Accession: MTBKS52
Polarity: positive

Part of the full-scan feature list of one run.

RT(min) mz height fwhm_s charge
2.33 130.966 3.6e1 6 -
2.33 139.040 1.4e1 3 -
2.33 227.106 7.1e0 5 -
2.33 184.994 4.1e0 3 -
2.34 418.206 8.1e0 5 -
2.35 179.054 6.7e1 7 -
2.35 128.957 3.8e1 11 -
2.35 139.035 2.4e1 4 -
2.36 388.121 4.1e0 3 -
2.37 271.082 3.6e1 5 -
2.37 104.107 1.1e1 4 -
2.37 117.940 1.1e1 6 -
2.38 277.105 4.1e0 3 -
2.38 111.980 9.0e0 5 -
2.40 376.196 1.9e1 3 -
2.40 159.968 9.1e0 7 -
2.41 321.102 6.4e1 5 -
2.41 121.087 3.7e1 4 -
2.42 167.092 4.1e0 4 -
2.43 407.218 4.8e0 4 -
2.44 138.061 3.2e1 4 -
2.44 129.032 6.1e0 4 -
2.46 141.966 4.9e1 10 -
2.46 115.960 8.1e0 4 -
2.47 452.174 4.4e1 5 -
2.47 186.960 2.4e1 5 -
2.47 102.096 1.0e1 3 -
2.49 116.071 3.6e1 4 -
2.49 115.970 1.0e1 4 -
2.53 107.053 2.6e1 4 -
2.53 407.214 6.1e0 4 -
2.54 131.052 8.8e1 3 -
2.55 452.167 5.3e1 7 -
2.55 114.070 8.1e0 4 -
2.55 365.111 9.1e0 5 -
2.56 746.379 2.3e1 5 -
2.56 111.971 4.1e0 4 -
2.57 137.066 8.1e1 4 -
2.58 379.169 5.5e1 3 -
2.59 435.180 3.4e1 4 -
2.59 111.022 2.1e1 5 -
2.59 143.124 1.2e1 6 -
2.59 189.052 4.1e0 5 -
2.59 126.972 4.1e0 4 -
2.60 340.081 9.1e0 4 -
2.60 130.046 8.0e0 7 -
2.60 157.039 6.3e0 5 -
2.60 563.255 4.1e0 4 -
2.60 290.190 5.3e0 5 -
2.61 317.183 4.9e1 3 -
2.61 215.136 1.5e1 6 -
2.62 128.951 3.6e1 8 -
2.66 123.046 4.4e1 4 -
2.66 186.967 3.0e1 4 -
2.68 114.075 1.1e1 3 -
2.69 584.198 6.1e0 4 -
2.70 202.115 6.8e1 2 -
2.70 166.094 1.8e1 4 -
2.70 424.156 1.6e1 5 -
2.71 184.106 1.6e1 4 -
2.71 310.095 2.7e1 3 -
2.71 115.966 1.0e1 5 -
2.72 331.200 3.0e1 4 -
2.73 130.972 4.5e1 20 -
2.74 139.032 1.3e1 4 -
2.74 110.026 7.1e0 7 -
2.74 664.165 5.1e0 5 -
2.75 163.096 6.1e0 5 -
2.75 156.971 6.1e0 4 -
2.76 116.074 1.6e1 8 -
2.77 186.958 2.5e1 4 -
2.77 111.017 1.5e1 5 -
2.77 394.221 4.9e0 3 -
2.78 130.966 4.1e1 3 -
2.78 517.283 1.0e1 4 -
2.81 417.225 1.3e1 4 -
2.81 117.942 1.1e1 4 -
2.82 143.958 8.1e0 6 -
2.82 128.956 3.7e1 16 -
2.82 112.961 8.5e0 6 -
2.82 348.088 6.1e0 6 -
2.83 259.051 6.8e1 3 -
2.84 139.020 1.2e1 3 -
2.84 114.969 1.1e1 8 -
2.85 143.124 3.1e1 3 -
2.86 384.183 5.1e0 3 -
2.88 142.972 7.1e0 5 -
2.88 213.170 2.2e1 4 -
2.88 481.198 3.0e0 4 -
2.89 113.967 5.8e1 37 -
2.89 111.033 2.0e1 5 -
2.89 111.982 1.4e1 6 -
2.90 141.963 4.5e1 17 -
2.90 127.043 7.1e0 5 -
2.91 243.141 1.0e2 2 -
2.91 646.140 7.1e0 5 -
2.93 135.107 7.7e1 4 -
2.93 303.134 1.2e1 4 -
2.93 177.057 6.0e0 6 -
2.93 229.160 4.2e1 6 -
2.94 332.225 4.2e1 2 -
2.94 116.074 1.5e1 3 -
2.94 446.229 7.1e0 4 -
2.96 101.064 3.0e0 3 -
2.98 113.969 4.3e1 5 -
2.98 100.505 9.1e0 3 -
2.98 129.044 6.1e0 6 -
2.99 102.096 6.1e0 4 -
3.01 146.065 5.1e1 3 -
3.01 182.979 7.1e0 4 -
3.01 159.974 7.1e0 4 -
3.04 302.216 5.1e1 3 -
3.04 111.026 2.7e1 8 -
3.04 114.088 8.2e0 3 -
3.04 314.219 7.1e0 4 -
3.04 213.148 1.2e1 3 -
3.07 253.127 1.2e2 2 -
3.07 438.181 6.1e0 4 -
3.08 112.967 1.1e1 3 -
3.09 132.106 9.1e0 2 -
3.09 111.985 1.6e1 2 -
3.10 114.072 1.5e1 6 -
3.11 110.016 6.1e0 4 -
3.14 116.075 2.1e1 3 -
3.15 158.967 8.5e1 35 -
3.18 186.962 2.3e1 7 -
3.18 404.176 8.0e0 5 -
3.21 373.250 1.5e1 2 -
3.21 139.995 5.1e0 5 -
3.21 773.309 5.1e0 4 -
3.22 231.068 3.9e1 3 -
3.22 419.218 1.4e1 3 -
3.23 139.982 1.0e1 7 -
3.25 100.512 1.0e1 5 -
3.25 102.091 1.0e1 6 -
3.26 113.968 4.4e1 9 -
3.26 143.970 7.5e0 4 -
3.26 115.967 1.2e1 12 -
3.26 145.930 8.2e0 5 -
3.27 130.969 4.2e1 9 -
3.27 744.225 2.0e1 4 -
3.29 374.238 6.4e1 3 -
3.31 141.965 3.6e1 12 -
3.31 419.116 3.6e1 4 -
3.32 265.160 4.8e1 4 -
3.32 464.155 7.1e0 3 -
3.32 149.057 6.1e0 5 -
3.33 343.229 1.1e1 4 -
3.34 573.251 4.3e1 5 -
3.37 114.086 3.3e1 5 -
3.37 743.205 2.1e1 5 -
3.38 260.108 1.5e1 4 -
3.38 805.338 5.1e0 6 -
3.39 599.170 9.5e1 4 -
3.39 113.965 4.5e1 3 -
3.41 341.140 5.0e1 3 -
3.42 147.050 6.3e1 6 -
3.42 141.963 3.4e1 13 -
3.42 186.964 2.3e1 6 -
3.43 325.112 9.6e0 6 -
3.45 130.972 5.4e1 8 -
3.46 165.063 9.7e0 4 -
3.47 111.024 3.5e1 4 -
3.47 139.019 6.1e0 3 -
3.48 344.198 2.1e1 4 -
3.50 115.973 1.5e1 2 -
3.50 114.978 9.8e0 3 -
3.52 586.249 1.4e1 4 -
3.53 341.145 1.5e1 4 -
3.54 117.094 9.0e1 2 -
3.55 279.142 1.2e2 3 -
3.55 163.095 4.5e1 5 -
3.55 342.173 4.5e1 4 -
3.56 457.118 9.3e1 3 -
3.56 259.113 3.8e1 5 -
3.59 599.143 1.2e1 4 -
3.59 1214.227 1.3e2 2 -
3.60 614.151 6.7e1 5 -
3.61 130.163 3.7e1 4 -
3.63 437.183 6.0e1 5 -
3.65 130.972 5.0e1 9 -
3.66 158.968 8.1e1 23 -
3.66 488.284 9.1e0 5 -
3.66 567.168 6.1e0 4 -
3.67 259.108 2.0e1 3 -
3.68 145.947 6.1e0 3 -
3.69 128.956 4.7e1 16 -
3.70 169.989 9.1e0 4 -
3.70 143.957 6.4e0 4 -
3.70 113.968 5.1e1 8 -
3.70 435.155 1.5e1 3 -
3.70 403.145 1.4e1 4 -
3.70 653.143 9.2e0 5 -
3.71 948.553 4.4e1 3 -
3.71 383.144 2.5e1 4 -
3.72 114.079 1.1e1 5 -
3.72 171.150 6.3e0 4 -
3.74 111.022 3.5e1 5 -
3.74 159.987 6.1e0 6 -
3.75 114.975 1.1e1 5 -
